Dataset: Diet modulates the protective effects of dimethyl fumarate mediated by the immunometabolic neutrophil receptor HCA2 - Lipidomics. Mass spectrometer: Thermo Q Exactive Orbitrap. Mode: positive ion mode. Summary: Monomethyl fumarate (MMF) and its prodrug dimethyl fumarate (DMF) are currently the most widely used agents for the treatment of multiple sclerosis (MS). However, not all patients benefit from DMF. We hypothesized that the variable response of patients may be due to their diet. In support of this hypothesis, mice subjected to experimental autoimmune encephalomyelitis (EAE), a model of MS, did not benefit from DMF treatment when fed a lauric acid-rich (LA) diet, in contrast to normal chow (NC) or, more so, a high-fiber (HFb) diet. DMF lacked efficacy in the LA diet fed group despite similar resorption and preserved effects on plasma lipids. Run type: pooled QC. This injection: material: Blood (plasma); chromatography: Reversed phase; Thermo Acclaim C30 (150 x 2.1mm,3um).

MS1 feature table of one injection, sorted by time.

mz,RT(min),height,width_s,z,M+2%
970.917,22.10,3.4e6,11,1,-
1000.927,22.10,3.2e6,14,1,-
860.844,22.10,3.0e6,20,-,-
834.828,22.10,2.8e6,11,1,-
953.851,22.10,1.5e6,11,1,-
901.861,22.10,1.3e6,11,1,-
808.813,22.10,1.2e6,11,1,-
839.785,22.10,1.1e6,9,-,-
865.800,22.10,1.1e6,9,-,-
535.545,22.10,7.6e5,22,-,-
947.840,22.10,7.5e5,22,-,-
1322.175,22.10,7.4e5,14,1,-
1026.944,22.10,5.4e5,11,-,-
995.923,22.10,4.9e5,14,-,-
944.902,22.16,9.5e6,11,1,-
949.857,22.16,4.5e6,14,1,-
979.867,22.16,1.2e6,11,1,-
975.872,22.16,1.1e6,14,-,-
813.767,22.16,7.5e5,11,-,-
927.830,22.16,7.5e5,20,-,-
928.880,22.16,5.8e5,9,-,-
606.555,22.16,3.8e5,15,-,-
907.777,22.16,2.7e5,47,-,-
923.842,22.20,8.6e6,14,1,-
866.856,22.20,8.1e6,12,1,19
871.811,22.20,7.6e6,9,1,17
621.618,22.20,6.7e6,12,1,10
1353.226,22.20,1.4e6,14,-,-
697.670,22.20,8.9e5,17,-,-
874.858,22.20,8.0e5,15,-,-
552.508,22.20,5.5e5,12,-,-
944.849,22.20,5.1e5,15,1,-
853.801,22.20,4.8e5,12,-,-
2005.830,22.20,4.7e5,14,-,-
1481.271,22.20,3.6e5,12,1,-
1993.837,22.20,2.8e5,15,-,-
988.929,22.25,1.2e7,15,1,26
967.869,22.25,4.0e6,9,1,24
993.884,22.25,2.7e6,15,1,-
1354.238,22.25,2.4e6,12,1,49
701.622,22.25,1.7e6,15,1,-
1019.900,22.25,1.2e6,15,1,-
1066.976,22.25,9.7e5,12,1,-
1040.960,22.25,7.8e5,17,1,-
633.618,22.25,5.7e5,12,-,-
822.829,22.25,4.6e5,12,-,-
1507.287,22.25,3.6e5,17,-,-
937.858,22.25,3.1e5,15,1,-
1980.836,22.30,1.2e7,9,1,102
1975.884,22.30,1.1e7,9,1,101
936.898,22.30,7.1e6,12,1,23
670.651,22.30,6.7e6,9,1,-
1306.243,22.30,6.0e6,9,-,-
1014.944,22.30,4.7e6,15,1,-
1349.281,22.30,3.9e6,15,1,56
675.606,22.30,3.3e6,15,1,-
941.854,22.30,1.6e6,15,-,-
1974.879,22.30,1.5e6,12,-,-
906.887,22.30,1.5e6,12,1,-
1948.859,22.30,1.3e6,12,-,-
1979.815,22.30,1.2e6,23,-,-
2006.847,22.30,9.8e5,12,1,-
1954.803,22.30,9.8e5,20,-,-
911.843,22.30,7.5e5,12,-,-
996.934,22.30,5.5e5,20,1,-
958.920,22.30,5.1e5,12,1,-
716.634,22.30,4.2e5,12,-,-
1988.891,22.30,3.5e5,12,-,-
823.516,22.30,2.4e5,74,-,-
1509.302,22.30,2.3e5,16,-,-
1263.191,22.35,8.0e6,9,1,47
1002.945,22.35,2.0e6,16,1,-
673.651,22.35,1.4e6,16,1,-
862.861,22.35,1.1e6,17,1,-
888.877,22.35,9.9e5,12,1,-
932.903,22.35,9.1e5,15,1,-
607.603,22.35,8.5e5,15,-,-
880.872,22.35,7.3e5,12,1,-
885.827,22.35,6.3e5,12,-,-
1348.192,22.35,4.2e5,17,1,101
635.636,22.35,4.0e5,12,-,-
1994.850,22.35,3.8e5,15,-,-
893.833,22.35,3.6e5,14,1,-
1092.991,22.35,3.2e5,9,-,-
897.779,22.35,2.3e5,45,-,-
946.920,22.40,5.0e6,15,1,-
976.929,22.40,2.8e6,11,1,23
951.876,22.40,2.6e6,17,1,23
950.914,22.40,2.3e6,16,1,20
972.936,22.40,2.2e6,15,1,-
1028.960,22.40,8.8e5,14,1,-
981.885,22.40,7.1e5,13,1,-
1080.997,22.40,5.5e5,10,-,-
836.846,22.40,5.3e5,10,1,-
920.849,22.40,5.3e5,26,-,-
867.817,22.40,5.0e5,11,1,-
955.869,22.40,4.3e5,13,1,-
1007.901,22.40,3.9e5,13,-,-
1054.977,22.40,3.3e5,13,1,-
949.934,22.40,2.3e5,11,-,-
1033.917,22.40,2.1e5,10,-,-
920.905,22.45,6.9e6,11,1,21
925.860,22.45,6.0e6,11,1,21
647.636,22.45,4.2e6,13,1,-
977.890,22.45,1.2e6,15,1,-
675.667,22.45,6.8e5,11,1,-
903.880,22.45,6.0e5,9,1,-
841.800,22.45,3.3e5,10,-,-
1119.010,22.45,2.2e5,9,1,-
621.621,22.48,6.3e6,11,1,10
899.845,22.48,4.1e6,11,1,-
894.891,22.48,3.9e6,11,1,22
649.651,22.48,1.5e6,11,1,-
1068.996,22.48,1.0e6,13,1,-
1073.951,22.48,3.0e5,14,1,-
876.877,22.48,2.6e5,13,-,-
1016.964,22.52,3.0e6,13,1,28
1042.980,22.52,1.3e6,13,1,-
1021.920,22.52,8.8e5,15,1,24
1047.935,22.52,4.3e5,12,1,-
972.883,22.52,2.3e5,8,1,-
990.949,22.54,4.8e6,10,1,26
1095.012,22.54,1.6e6,8,1,30
995.904,22.54,1.6e6,12,1,22
1099.968,22.54,5.1e5,10,1,-
960.939,22.54,2.4e5,15,1,-
965.937,22.59,1.2e6,12,1,9
969.890,22.59,6.0e5,12,1,22
934.923,22.59,4.6e5,10,1,-
939.879,22.62,4.5e5,10,1,-
635.638,22.62,3.5e5,11,-,-
1331.260,22.64,2.3e6,8,1,57
1030.981,22.64,5.5e5,14,1,-
1336.213,22.64,5.3e5,8,1,62
1083.014,22.64,4.6e5,10,1,-
913.863,22.64,3.8e5,8,1,-
908.908,22.64,3.0e5,8,1,31
1121.028,22.64,2.8e5,13,1,-
1035.937,22.64,2.4e5,11,1,-
1004.965,22.68,7.9e5,11,1,23
979.909,22.68,6.6e5,15,1,28
1056.997,22.68,4.8e5,11,1,-
1009.920,22.68,2.7e5,11,1,-
890.896,22.68,2.3e5,14,1,-
974.955,22.70,9.5e5,15,1,26
1109.029,22.70,6.1e5,8,1,-
978.949,22.70,5.3e5,13,1,22
1113.983,22.70,2.4e5,8,1,-
1147.044,22.73,2.8e5,11,1,-
1000.970,22.73,2.6e5,14,1,26
948.938,22.75,2.0e6,9,1,23
953.893,22.75,1.8e6,11,1,22
675.669,22.75,7.6e5,11,1,-
1044.997,22.78,1.9e6,11,1,29
1097.028,22.78,1.8e6,8,1,30
649.653,22.78,1.6e6,10,1,11
1101.983,22.78,6.4e5,8,1,28
1071.012,22.80,1.6e6,11,1,28
927.877,22.80,1.4e6,8,1,22
922.922,22.80,1.2e6,10,1,23
1049.952,22.80,6.4e5,11,1,28
1075.967,22.80,6.2e5,11,1,27
316.188,22.80,4.4e5,876,-,-
677.685,22.80,3.3e5,8,1,-
1018.981,22.83,1.8e6,10,1,25
1123.044,22.83,1.5e6,10,1,35
1023.936,22.83,6.9e5,10,1,26
1127.999,22.83,5.9e5,10,1,35
992.965,22.86,6.9e5,10,1,23
997.920,22.86,2.6e5,10,1,22
927.821,22.86,2.2e5,10,1,-
1059.012,22.91,4.9e5,13,1,30
1085.028,22.95,6.2e5,13,1,30
1111.044,22.95,5.9e5,9,1,33
1399.322,22.95,2.8e5,8,1,60
1116.000,22.95,2.4e5,9,1,35
1032.997,22.97,3.2e5,11,1,27
1089.984,22.97,2.4e5,13,1,-
1149.059,22.97,2.3e5,13,1,-
877.732,23.02,2.2e5,93,1,-
903.747,23.05,2.2e5,95,1,-
1073.028,23.07,1.7e6,10,1,30
1077.983,23.07,6.6e5,10,1,24
976.969,23.07,5.7e5,8,1,25
981.924,23.07,4.9e5,9,1,24
1125.059,23.10,1.7e6,10,1,33
1099.044,23.10,1.6e6,12,1,31
1130.014,23.10,6.6e5,10,1,34
1047.012,23.13,8.4e5,11,1,27
1103.999,23.13,6.3e5,12,1,31
950.954,23.13,4.5e5,8,1,19
955.908,23.13,4.4e5,10,1,27
1051.967,23.13,3.5e5,11,1,26
677.685,23.13,3.4e5,9,1,-
1151.074,23.15,3.2e5,11,1,-
1020.995,23.20,4.6e5,11,1,29
1113.059,23.20,3.8e5,14,1,34
1087.043,23.24,3.9e5,11,1,32
1127.074,23.36,1.0e6,12,1,31
1132.029,23.38,4.4e5,12,1,32
1101.059,23.41,1.1e6,11,1,32
1106.014,23.41,5.4e5,11,1,29
1153.089,23.44,4.2e5,9,1,36
1075.043,23.46,3.8e5,12,1,28
671.577,23.63,5.7e5,6,1,-
666.621,23.63,5.3e5,6,1,-
1155.106,23.73,2.9e5,12,1,35
1129.090,23.76,4.0e5,9,1,31
1501.422,25.35,4.0e5,10,1,72
1529.453,25.90,3.2e5,10,1,62
1569.486,25.92,2.2e5,10,1,81
493.499,35.00,2.1e5,403,-,-
464.464,35.83,6.0e5,426,-,-
492.496,35.83,5.4e5,414,-,-
552.553,35.83,5.3e5,414,-,-
524.522,35.83,4.7e5,444,-,-
580.585,35.83,3.7e5,403,1,-
608.616,35.83,3.1e5,382,1,-
520.527,35.83,2.7e5,380,1,-
636.647,36.45,2.6e5,354,1,15
553.556,36.45,2.4e5,382,-,-
566.887,36.74,9.9e5,9,1,-
634.875,36.74,9.7e5,9,1,-
852.852,36.74,9.7e5,9,1,-
716.877,36.74,9.2e5,9,1,-
988.827,36.74,9.1e5,9,1,-
920.840,36.74,9.0e5,9,1,-
702.862,36.74,8.7e5,9,1,-
1056.814,36.74,8.6e5,9,1,-
784.865,36.74,8.2e5,9,1,-
838.837,36.74,8.1e5,9,1,5
648.890,36.74,8.0e5,10,1,-
580.903,36.74,8.0e5,10,1,-
770.849,36.74,8.0e5,9,1,-
498.900,36.74,7.8e5,9,1,-
430.913,36.74,7.5e5,10,-,-
256.299,36.74,7.5e5,10,1,-
906.823,36.74,7.3e5,9,1,-
444.928,36.74,6.9e5,10,1,-
1124.802,36.74,6.7e5,9,1,-
512.915,36.74,6.7e5,9,1,-
974.811,36.74,6.6e5,9,1,-
1042.798,36.74,6.1e5,9,1,-
1192.789,36.74,5.6e5,9,1,-
1002.844,36.74,4.8e5,9,-,-
1110.786,36.74,4.5e5,9,1,-
934.856,36.74,4.5e5,9,1,-
1260.777,36.74,4.3e5,9,1,-
866.869,36.74,4.3e5,10,1,-
1070.832,36.74,3.9e5,9,1,-
1138.819,36.74,3.7e5,9,-,-
1178.773,36.74,3.6e5,9,1,-
730.893,36.74,3.6e5,10,-,-
1328.764,36.74,3.1e5,9,1,-
1206.806,36.74,3.1e5,9,1,-
798.881,36.74,3.0e5,10,-,-
1274.793,36.74,2.6e5,9,-,-
662.906,36.74,2.5e5,10,-,-
594.919,36.74,2.5e5,10,-,-
947.825,36.74,2.4e5,9,-,-
1396.751,36.74,2.4e5,9,1,-
1246.760,36.74,2.4e5,9,1,-
1022.822,36.74,2.4e5,9,-,-
458.944,36.74,2.3e5,10,-,-
1158.796,36.74,2.2e5,9,-,-
509.883,36.74,2.2e5,19,-,-
411.094,36.82,2.3e5,11,-,-
